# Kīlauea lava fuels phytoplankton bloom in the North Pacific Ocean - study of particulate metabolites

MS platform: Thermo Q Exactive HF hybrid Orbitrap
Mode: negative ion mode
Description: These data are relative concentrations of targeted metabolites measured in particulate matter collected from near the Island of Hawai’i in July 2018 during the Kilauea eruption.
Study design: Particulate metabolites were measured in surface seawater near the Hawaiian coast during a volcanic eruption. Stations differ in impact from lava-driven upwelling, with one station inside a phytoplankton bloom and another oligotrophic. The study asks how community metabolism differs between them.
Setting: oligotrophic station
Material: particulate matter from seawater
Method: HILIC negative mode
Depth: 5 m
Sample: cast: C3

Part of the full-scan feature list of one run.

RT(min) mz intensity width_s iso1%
10.17 136.8621 1.2e6 4 -
10.17 174.8386 1.1e6 4 -
10.17 172.8410 6.8e5 4 -
10.17 176.8359 6.0e5 4 -
10.17 257.9393 4.6e5 4 -
10.17 292.8918 4.5e5 46 -
10.17 123.9010 4.4e5 4 -
10.17 310.9025 4.2e5 36 -
10.17 233.9242 4.1e5 41 22
10.19 92.9588 5.0e5 17 -
10.25 244.0827 4.1e6 10 11
10.25 78.9177 7.0e5 8 -
10.28 96.9686 1.9e6 76 -
10.28 246.0573 1.3e6 26 -
10.28 248.0543 5.2e5 28 11
10.28 114.9193 4.3e5 69 -
10.31 196.0645 6.1e5 28 -
10.33 98.9657 8.3e5 12 -
10.40 78.9177 5.7e5 4 -
10.43 98.9657 6.8e5 28 -
10.50 110.9249 2.6e6 73 -
10.50 112.9221 1.9e6 69 -
10.53 92.9269 8.7e5 27 -
10.53 106.0400 4.4e5 3 -
10.56 70.9449 7.3e5 19 -
10.56 94.9239 5.9e5 29 -
10.76 92.9269 7.8e5 7 -
10.82 167.0203 3.1e6 8 6
10.82 94.9239 5.2e5 10 -
10.88 87.9714 1.3e6 7 -
10.88 232.9246 1.1e6 7 -
10.88 286.9123 7.6e5 7 -
10.88 210.9314 4.1e5 7 -
10.90 89.9685 8.2e5 13 -
10.90 193.9786 5.6e5 16 -
10.90 74.9390 4.1e5 18 -
10.90 288.9094 4.0e5 7 -
10.91 70.9449 2.6e6 15 -
10.91 140.9749 1.2e6 14 -
10.91 144.9690 4.0e5 14 -
10.91 138.9201 3.8e5 7 17
10.93 72.9419 1.8e6 18 -
10.93 136.8798 1.0e6 14 -
10.93 195.9757 6.9e5 17 -
10.94 128.8911 2.0e8 13 13
10.94 132.8853 9.0e7 13 9
10.94 148.8629 2.0e6 14 -
10.96 144.8688 6.2e6 15 -
10.96 146.8658 6.0e6 16 -
10.96 142.9719 1.2e6 15 -
10.98 256.7672 3.9e5 9 -
11.04 224.8118 1.2e7 3 22
11.04 222.8147 5.9e6 3 24
11.04 110.9249 4.5e6 6 12
11.04 228.8061 4.3e6 3 18
11.04 188.8793 1.0e6 4 -
11.04 186.8821 8.3e5 4 -
11.04 126.9026 8.1e5 4 -
11.04 204.8484 7.8e5 3 -
11.04 114.9193 7.1e5 5 -
11.04 168.9159 6.8e5 7 22
11.04 174.8386 5.2e5 3 -
11.04 140.9178 3.7e5 11 -
11.05 98.9657 1.5e6 46 -
11.05 134.8936 1.1e6 6 -
11.05 61.9871 9.7e5 70 -
11.05 136.8621 5.4e5 11 -
11.05 169.8332 3.7e5 6 -
11.07 132.8669 1.7e6 15 -
11.07 134.8641 1.3e6 23 -
11.08 80.9156 3.7e6 89 -
11.08 96.9687 3.3e6 46 -
11.08 78.9177 3.3e6 61 -
11.08 92.9588 2.0e6 76 14
11.08 120.9538 3.8e5 34 14
11.12 106.0400 9.6e5 4 -
11.12 115.0026 3.9e5 9 -
11.13 61.9871 1.1e6 5 -
11.15 124.0064 1.9e6 11 3
11.18 128.0315 8.6e5 13 -
11.18 76.9688 6.1e5 9 -
11.18 150.9496 5.5e5 77 -
11.27 61.9871 1.2e6 10 -
11.31 90.9702 1.3e6 25 -
11.31 76.9688 8.0e5 7 -
11.32 132.8669 1.1e6 54 -
11.34 61.9871 1.1e6 4 -
11.48 60.9830 3.9e5 12 -
11.49 248.9734 2.3e7 206 -
11.49 61.9871 1.2e6 9 -
11.49 145.0610 1.0e6 10 5
11.54 106.0400 8.9e5 14 -
11.54 166.0536 5.6e5 197 -
11.54 249.9768 5.2e5 209 -
11.57 267.0725 6.5e6 9 10
11.60 391.1232 5.5e5 10 -
11.62 389.1265 1.7e6 10 -
11.63 60.9829 3.8e5 10 -
11.65 353.1497 3.3e6 10 -
11.65 352.1464 4.6e5 9 -
